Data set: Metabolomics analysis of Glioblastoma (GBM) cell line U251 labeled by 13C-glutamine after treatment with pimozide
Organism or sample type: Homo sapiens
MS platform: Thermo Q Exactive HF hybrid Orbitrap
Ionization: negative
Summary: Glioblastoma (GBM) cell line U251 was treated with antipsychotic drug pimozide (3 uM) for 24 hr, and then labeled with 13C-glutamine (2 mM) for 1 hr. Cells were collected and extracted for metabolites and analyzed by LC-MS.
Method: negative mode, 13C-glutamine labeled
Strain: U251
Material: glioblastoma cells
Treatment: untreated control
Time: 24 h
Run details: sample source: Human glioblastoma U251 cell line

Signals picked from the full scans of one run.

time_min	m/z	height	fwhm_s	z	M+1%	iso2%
1.35	255.822	1.6e5	3	-	-	-
1.35	284.774	6.4e5	3	-	-	-
1.35	276.833	2.7e5	3	-	-	-
1.35	344.730	2.0e5	2	-	-	-
1.35	180.900	1.7e5	2	-	-	-
1.35	285.942	1.7e5	1	-	-	-
1.35	328.756	6.6e5	3	-	-	-
1.35	324.762	4.6e5	3	-	-	-
1.35	275.053	4.2e5	2	-	-	-
1.35	282.777	4.1e5	3	-	-	-
1.35	274.886	3.9e5	3	-	-	-
1.35	384.718	3.5e5	2	-	-	-
1.35	386.715	3.3e5	2	-	-	-
1.35	176.009	2.5e5	4	-	-	-
1.35	189.989	2.2e5	2	-	-	-
1.35	166.860	2.2e5	1	-	-	-
1.35	288.816	2.2e5	2	-	-	-
1.35	366.057	2.1e5	2	-	-	-
1.35	83.025	2.0e5	3	-	-	-
1.35	138.915	2.0e5	3	-	-	-
1.35	329.987	2.0e5	3	-	-	-
1.35	327.943	1.8e5	2	-	-	-
1.35	277.050	1.8e5	1	-	-	-
1.35	170.871	1.7e5	2	-	-	-
1.36	210.842	1.6e6	4	-	-	-
1.36	214.884	1.4e6	4	-	-	-
1.36	208.845	1.3e6	3	-	-	-
1.36	270.845	9.4e5	3	-	-	-
1.36	272.842	9.3e5	3	-	-	-
1.36	326.759	8.2e5	3	-	-	-
1.36	212.839	8.0e5	3	-	-	-
1.36	330.801	7.9e5	3	-	-	-
1.36	225.986	7.9e5	4	-	-	-
1.36	272.795	6.4e5	3	-	-	-
1.36	225.061	6.0e5	26	-	-	-
1.36	210.992	5.8e5	2	-	-	-
1.36	328.804	5.7e5	3	-	-	-
1.36	234.869	4.4e5	3	-	-	-
1.36	248.863	3.6e5	3	-	-	-
1.36	332.798	3.6e5	3	-	-	-
1.36	388.759	3.4e5	3	-	-	-
1.36	278.829	3.4e5	3	-	-	-
1.36	274.839	3.2e5	3	-	-	-
1.36	203.799	2.9e5	3	-	-	-
1.36	236.866	2.8e5	3	-	-	-
1.36	330.753	2.7e5	3	-	-	-
1.36	283.944	2.7e5	2	-	-	-
1.36	228.903	2.6e5	3	-	-	-
1.36	271.021	2.6e5	3	-	-	-
1.36	288.961	2.5e5	2	-	-	-
1.36	233.000	2.4e5	2	-	-	-
1.36	265.994	2.4e5	1	-	-	-
1.36	344.075	2.3e5	1	-	-	-
1.36	332.845	2.1e5	2	-	-	-
1.36	121.944	2.1e5	3	-	-	-
1.36	388.712	2.1e5	1	-	-	-
1.36	168.858	2.0e5	2	-	-	-
1.36	294.049	1.9e5	2	-	-	-
1.36	286.819	1.9e5	2	-	-	-
1.36	444.673	1.9e5	2	-	-	-
1.36	228.860	1.8e5	1	-	-	-
1.36	214.836	1.8e5	2	-	-	-
1.36	386.762	1.7e5	2	-	-	-
1.36	382.720	1.6e5	1	-	-	-
1.36	334.793	1.6e5	1	-	-	-
1.36	336.788	1.6e5	1	-	-	-
1.36	207.836	1.2e6	3	-	-	-
1.36	231.003	7.3e5	4	-	-	-
1.36	209.834	4.1e5	3	-	-	-
1.36	218.874	3.6e5	4	-	-	-
1.36	250.860	3.6e5	4	-	-	-
1.36	325.946	2.8e5	3	-	-	-
1.36	160.915	2.7e5	4	-	-	-
1.36	342.733	2.7e5	2	-	-	-
1.36	390.756	2.7e5	2	-	-	-
1.36	227.983	2.5e5	2	-	-	-
1.36	190.928	2.1e5	2	-	-	-
1.36	187.861	2.0e5	3	-	-	-
1.36	442.676	1.9e5	2	-	-	-
1.36	288.858	1.8e5	2	-	-	-
1.36	172.868	1.7e5	1	-	-	-
1.36	205.840	1.4e6	3	-	-	-
1.36	196.811	5.7e5	3	-	-	-
1.36	220.871	3.1e5	4	-	-	-
1.36	127.870	2.5e5	4	-	-	-
1.36	226.816	2.2e5	3	-	-	-
1.36	288.769	1.8e5	2	-	-	-
1.36	286.771	4.7e5	3	-	-	-
1.36	170.902	2.9e5	4	-	-	-
1.36	346.775	2.1e5	2	-	-	-
1.36	286.861	2.0e5	2	-	-	-
1.36	230.900	1.8e5	2	-	-	-
1.36	280.826	1.7e5	2	-	-	-
1.37	118.931	2.5e5	13	-	-	-
1.37	162.912	2.0e5	3	-	-	-
1.37	247.093	2.8e5	2	-	-	-
1.37	452.964	2.1e5	1	-	-	-
1.37	173.045	1.8e5	2	-	-	-
1.37	156.050	1.6e5	1	-	-	-
1.37	146.947	2.0e5	10	-	-	-
1.38	475.124	2.8e5	2	-	-	-
1.38	339.044	2.0e5	1	-	-	-
1.38	450.967	1.8e5	1	-	-	-
1.38	335.050	9.9e5	2	1	15	82
1.38	169.834	1.8e5	1	-	-	-
1.38	177.034	7.1e5	1	-	-	-
1.38	65.772	3.2e5	1	-	-	-
1.38	578.012	2.8e5	3	-	-	-
1.38	66.292	2.6e5	1	-	-	-
1.38	103.015	2.1e5	11	-	-	-
1.38	418.112	2.0e5	2	-	-	-
1.38	589.004	2.0e5	2	-	-	-
1.38	222.099	2.0e5	1	-	-	-
1.38	258.005	2.0e5	3	-	-	-
1.38	196.854	1.7e5	2	-	-	-
1.38	174.828	1.6e5	2	-	-	-
1.39	233.077	1.2e6	1	1	5	-
1.39	198.017	9.5e5	2	-	-	-
1.39	149.046	9.4e5	4	-	-	-
1.39	170.833	5.2e5	6	-	-	-
1.39	180.860	4.5e5	7	-	-	-
1.39	172.831	3.8e5	6	-	-	-
1.39	168.836	3.8e5	2	-	-	-
1.39	165.040	2.7e5	4	-	-	-
1.39	130.993	2.0e5	1	-	-	-
1.39	561.916	1.7e5	2	-	-	-
1.39	243.062	1.6e5	2	-	-	-
1.39	152.986	1.5e6	1	-	-	-
1.39	237.061	1.2e6	3	1	11	-
1.39	503.959	9.0e5	3	-	-	-
1.39	261.072	5.3e5	2	-	-	-
1.39	200.014	2.9e5	3	-	-	-
1.39	233.026	2.6e5	1	-	-	-
1.39	149.987	2.3e5	2	-	-	-
1.39	526.956	2.1e5	2	-	-	-
1.39	117.019	1.9e5	5	-	-	-
1.39	129.019	4.4e5	3	-	-	-
1.39	168.981	3.6e5	2	-	-	-
1.39	465.982	3.4e5	2	-	-	-
1.39	145.014	3.3e5	5	-	-	-
1.39	66.084	2.5e5	2	-	-	-
1.39	508.925	2.5e5	1	-	-	-
1.39	240.036	2.4e5	2	-	-	-
1.39	770.093	2.1e5	1	-	-	-
1.39	509.418	1.9e5	2	-	-	-
1.39	537.945	1.8e5	1	-	-	-
1.39	147.030	1.5e6	2	1	5	-
1.39	252.054	2.7e5	2	-	-	-
1.39	108.996	2.2e5	1	-	-	-
1.40	550.953	3.9e5	3	-	-	-
1.40	360.970	3.7e5	11	-	-	-
1.40	136.991	3.1e5	2	-	-	-
1.40	193.036	2.1e5	3	-	-	-
1.40	527.447	5.6e5	3	-	-	-
1.40	515.964	4.8e5	3	-	-	-
1.40	291.083	3.7e5	2	-	-	-
1.40	485.971	3.4e5	2	-	-	-
1.40	138.971	3.2e5	3	-	-	-
1.40	287.052	2.8e5	3	-	-	-
1.40	562.903	2.5e5	2	-	-	-
1.40	130.999	2.0e5	3	-	-	-
1.40	526.922	2.0e5	2	-	-	-
1.40	516.457	9.2e5	3	1	7	-
1.40	578.932	5.1e5	3	2	35	-
1.40	531.921	2.5e5	4	-	-	-
1.40	814.442	2.3e5	2	2	54	-
1.40	520.438	2.0e5	5	-	-	-
1.40	554.931	1.9e5	2	-	-	-
1.40	535.956	7.9e5	2	1	17	-
1.40	520.930	5.6e5	3	-	-	-
1.40	598.940	5.1e5	3	-	-	-
1.40	803.448	4.2e5	2	1	14	-
1.40	557.940	3.9e5	4	-	-	-
1.40	426.021	3.1e5	3	-	-	-
1.40	516.962	2.8e5	2	-	-	-
1.40	498.507	1.7e5	1	-	-	-
1.40	229.012	1.6e5	2	-	-	-
1.40	528.471	1.6e6	3	1	8	-
1.40	166.975	1.5e6	2	-	-	-
1.40	402.994	1.4e6	3	1	12	-
1.40	625.946	1.4e6	3	1	15	-
1.40	245.043	1.4e6	2	1	10	-
1.40	338.988	1.2e6	11	1	6	-
1.40	168.991	6.5e5	3	-	-	-
1.40	430.097	5.9e5	2	-	-	-
1.40	386.034	5.0e5	2	-	-	-
1.40	579.025	4.4e5	3	1	13	-
1.40	253.049	3.8e5	2	-	-	-
1.40	792.458	3.7e5	1	-	-	-
1.40	538.438	3.1e5	3	-	-	-
1.40	565.926	2.4e5	4	-	-	-
1.40	212.023	2.2e5	2	-	-	-
1.40	536.458	1.9e5	2	2	72	-
1.40	60.992	1.6e5	2	-	-	-
1.41	543.942	1.4e6	4	1	16	10
1.41	290.087	1.4e6	3	-	-	-
1.41	647.929	8.5e5	3	-	-	-
1.41	447.062	6.2e5	2	1	12	-
1.41	344.075	4.1e5	3	-	-	-
1.41	451.121	3.5e5	1	-	-	-
